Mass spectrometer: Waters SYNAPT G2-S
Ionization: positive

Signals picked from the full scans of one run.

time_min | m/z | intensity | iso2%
6.91 | 301.216 | 1.9e3 | -
6.91 | 419.239 | 1.9e3 | -
6.91 | 267.159 | 1.1e3 | -
6.91 | 301.075 | 6.8e2 | -
6.99 | 465.209 | 2.4e3 | -
6.99 | 395.240 | 2.3e3 | -
6.99 | 365.194 | 2.2e3 | -
6.99 | 439.228 | 2.1e3 | -
6.99 | 353.194 | 2.1e3 | -
6.99 | 443.222 | 1.7e3 | -
6.99 | 309.167 | 1.6e3 | -
6.99 | 375.215 | 1.4e3 | -
6.99 | 541.299 | 1.3e3 | -
6.99 | 391.209 | 1.2e3 | -
6.99 | 539.280 | 1.1e3 | -
6.99 | 261.185 | 8.4e2 | -
6.99 | 363.214 | 7.9e2 | -
6.99 | 467.223 | 7.3e2 | -
6.99 | 271.170 | 6.8e2 | -
7.05 | 651.371 | 1.6e3 | -
7.05 | 399.325 | 1.6e3 | -
7.13 | 379.210 | 1.4e3 | -
7.13 | 563.281 | 9.8e2 | -
7.13 | 194.118 | 6.9e2 | -
7.19 | 537.265 | 9.5e2 | -
7.19 | 171.149 | 9.4e2 | -
7.19 | 195.089 | 4.3e2 | -
7.19 | 126.972 | 4.2e2 | -
7.25 | 347.184 | 1.4e3 | -
7.25 | 331.189 | 5.3e2 | -
7.25 | 493.240 | 5.3e2 | -
7.25 | 267.194 | 4.9e2 | -
7.33 | 245.154 | 2.2e3 | -
7.33 | 185.133 | 2.2e3 | -
7.33 | 227.180 | 1.9e3 | -
7.33 | 129.071 | 1.9e3 | -
7.33 | 259.170 | 1.5e3 | -
7.33 | 152.063 | 1.4e3 | -
7.33 | 255.175 | 1.3e3 | -
7.33 | 273.187 | 1.2e3 | -
7.33 | 279.231 | 1.1e3 | -
7.39 | 523.282 | 4.7e2 | -
7.47 | 285.186 | 7.0e2 | -
7.47 | 495.256 | 6.5e2 | -
7.47 | 204.183 | 4.6e2 | -
7.53 | 419.204 | 2.0e3 | -
7.53 | 519.254 | 1.2e3 | -
7.53 | 278.174 | 8.5e2 | -
7.53 | 303.234 | 8.1e2 | -
7.53 | 295.188 | 2.5e2 | -
7.61 | 193.132 | 5.7e2 | -
7.61 | 158.963 | 3.0e2 | -
7.67 | 230.248 | 2.2e3 | -
7.67 | 493.276 | 1.7e3 | -
7.67 | 449.248 | 1.2e3 | -
7.67 | 143.960 | 6.6e2 | -
7.67 | 317.122 | 5.8e2 | -
7.67 | 449.255 | 5.0e2 | -
7.67 | 505.277 | 3.5e2 | -
7.67 | 201.073 | 3.2e2 | -
7.67 | 146.983 | 3.1e2 | -
7.67 | 110.009 | 2.2e2 | -
7.67 | 121.040 | 2.2e2 | -
7.72 | 268.263 | 1.5e3 | -
7.72 | 228.269 | 9.8e2 | -
7.72 | 433.185 | 4.5e2 | -
7.72 | 145.955 | 3.1e2 | -
7.80 | 339.251 | 8.6e2 | -
7.80 | 497.268 | 4.9e2 | -
7.80 | 464.285 | 4.7e2 | -
7.80 | 116.973 | 4.0e2 | -
7.80 | 263.239 | 2.9e2 | -
7.80 | 114.980 | 2.3e2 | -
7.86 | 350.254 | 1.8e3 | -
7.86 | 219.174 | 1.1e3 | -
7.86 | 101.958 | 3.2e2 | -
7.86 | 156.891 | 2.3e2 | -
7.94 | 137.965 | 4.3e2 | -
7.94 | 134.071 | 3.0e2 | -
7.94 | 201.956 | 2.7e2 | -
7.99 | 100.014 | 2.9e2 | -
8.07 | 259.166 | 5.6e2 | -
8.07 | 186.186 | 3.7e2 | -
8.07 | 128.958 | 2.4e2 | -
8.07 | 226.159 | 1.7e2 | -
8.13 | 337.234 | 2.0e3 | -
8.13 | 353.209 | 8.2e2 | -
8.13 | 167.071 | 6.9e2 | -
8.13 | 280.098 | 4.3e2 | -
8.13 | 112.967 | 4.2e2 | -
8.13 | 371.160 | 3.6e2 | -
8.13 | 221.162 | 2.7e2 | -
8.13 | 142.993 | 2.7e2 | -
8.13 | 247.166 | 2.4e2 | -
8.13 | 361.235 | 1.6e2 | -
8.19 | 307.188 | 1.2e3 | -
8.19 | 371.166 | 6.3e2 | -
8.19 | 113.965 | 4.0e2 | -
8.19 | 311.127 | 2.7e2 | -
8.19 | 118.976 | 2.5e2 | -
8.19 | 621.275 | 2.0e2 | -
8.19 | 213.109 | 2.0e2 | -
8.27 | 295.227 | 6.3e2 | -
8.27 | 335.220 | 6.3e2 | -
8.27 | 235.206 | 5.9e2 | -
8.27 | 273.098 | 4.3e2 | -
8.27 | 201.074 | 3.8e2 | -
8.27 | 268.299 | 2.2e2 | -
8.27 | 114.092 | 1.8e2 | -
8.32 | 375.214 | 1.3e3 | -
8.32 | 100.511 | 9.4e2 | -
8.32 | 367.245 | 7.6e2 | -
8.32 | 156.043 | 4.9e2 | -
8.32 | 351.214 | 3.7e2 | -
8.32 | 148.088 | 3.5e2 | -
8.32 | 361.154 | 3.0e2 | -
8.40 | 249.183 | 8.1e2 | -
8.40 | 138.981 | 2.9e2 | -
8.40 | 182.057 | 1.8e2 | -
8.46 | 117.960 | 1.4e3 | -
8.46 | 215.890 | 7.6e2 | -
8.46 | 102.955 | 7.3e2 | -
8.46 | 245.880 | 4.6e2 | -
8.46 | 321.204 | 4.4e2 | -
8.46 | 259.169 | 4.3e2 | -
8.46 | 133.975 | 4.2e2 | -
8.46 | 104.955 | 3.6e2 | -
8.46 | 138.103 | 2.2e2 | -
8.54 | 393.224 | 5.4e2 | -
8.54 | 101.965 | 5.3e2 | -
8.54 | 245.099 | 3.5e2 | -
8.54 | 293.211 | 3.3e2 | -
8.54 | 182.964 | 3.1e2 | -
8.54 | 110.072 | 2.1e2 | -
8.54 | 137.071 | 1.6e2 | -
8.59 | 235.168 | 1.8e3 | -
8.59 | 165.991 | 9.6e2 | -
8.59 | 287.199 | 8.4e2 | -
8.59 | 302.081 | 4.7e2 | -
8.59 | 140.989 | 2.6e2 | -
8.59 | 333.148 | 2.1e2 | -
8.59 | 333.095 | 1.6e2 | -
8.65 | 157.084 | 3.1e2 | -
8.65 | 229.068 | 3.0e2 | -
8.65 | 116.963 | 2.0e2 | -
8.73 | 243.884 | 8.2e2 | -
8.73 | 122.097 | 3.0e2 | -
8.79 | 269.209 | 1.4e3 | -
8.79 | 140.995 | 8.0e2 | -
8.79 | 167.987 | 3.7e2 | -
8.87 | 421.234 | 1.7e3 | -
8.87 | 126.960 | 1.3e3 | -
8.87 | 313.235 | 1.1e3 | -
8.87 | 140.993 | 6.7e2 | -
8.87 | 132.056 | 4.4e2 | -
8.87 | 174.091 | 4.0e2 | -
8.93 | 669.386 | 2.2e3 | -
8.93 | 149.024 | 1.9e3 | -
8.93 | 277.214 | 9.3e2 | -
8.93 | 815.520 | 4.5e2 | -
9.01 | 647.369 | 1.9e3 | -
9.01 | 181.072 | 5.2e2 | -
9.01 | 101.959 | 2.3e2 | -
9.06 | 319.225 | 5.6e2 | -
9.06 | 177.113 | 5.0e2 | -
9.12 | 226.160 | 2.3e3 | -
9.12 | 678.477 | 2.2e3 | -
9.12 | 283.225 | 2.0e3 | -
9.12 | 385.179 | 5.8e2 | -
9.12 | 217.885 | 3.4e2 | -
9.20 | 550.432 | 2.3e3 | -
9.20 | 327.250 | 1.8e3 | -
9.20 | 321.241 | 1.4e3 | -
9.20 | 291.230 | 1.2e3 | -
9.20 | 265.254 | 8.0e2 | -
9.20 | 315.180 | 6.6e2 | -
9.20 | 227.127 | 5.2e2 | -
9.20 | 247.242 | 4.8e2 | -
9.20 | 116.973 | 2.4e2 | -
9.26 | 363.250 | 2.3e3 | -
9.26 | 282.280 | 1.9e3 | -
9.26 | 619.439 | 1.7e3 | -
9.26 | 349.235 | 5.3e2 | -
9.34 | 309.206 | 1.5e3 | -
9.34 | 307.222 | 4.3e2 | -
9.40 | 443.334 | 2.1e3 | -
9.40 | 305.246 | 1.3e3 | -
9.40 | 251.047 | 7.2e2 | -
9.40 | 343.223 | 5.4e2 | -
9.40 | 258.822 | 4.4e2 | -
9.40 | 345.242 | 3.9e2 | -
9.40 | 329.232 | 2.9e2 | -
9.48 | 487.360 | 1.4e3 | -
9.48 | 151.097 | 9.6e2 | -
9.48 | 677.485 | 8.3e2 | -
9.48 | 133.087 | 6.6e2 | -
9.48 | 145.106 | 6.1e2 | -
9.48 | 373.222 | 4.8e2 | -
9.48 | 100.077 | 3.1e2 | -
9.54 | 184.890 | 2.1e3 | -
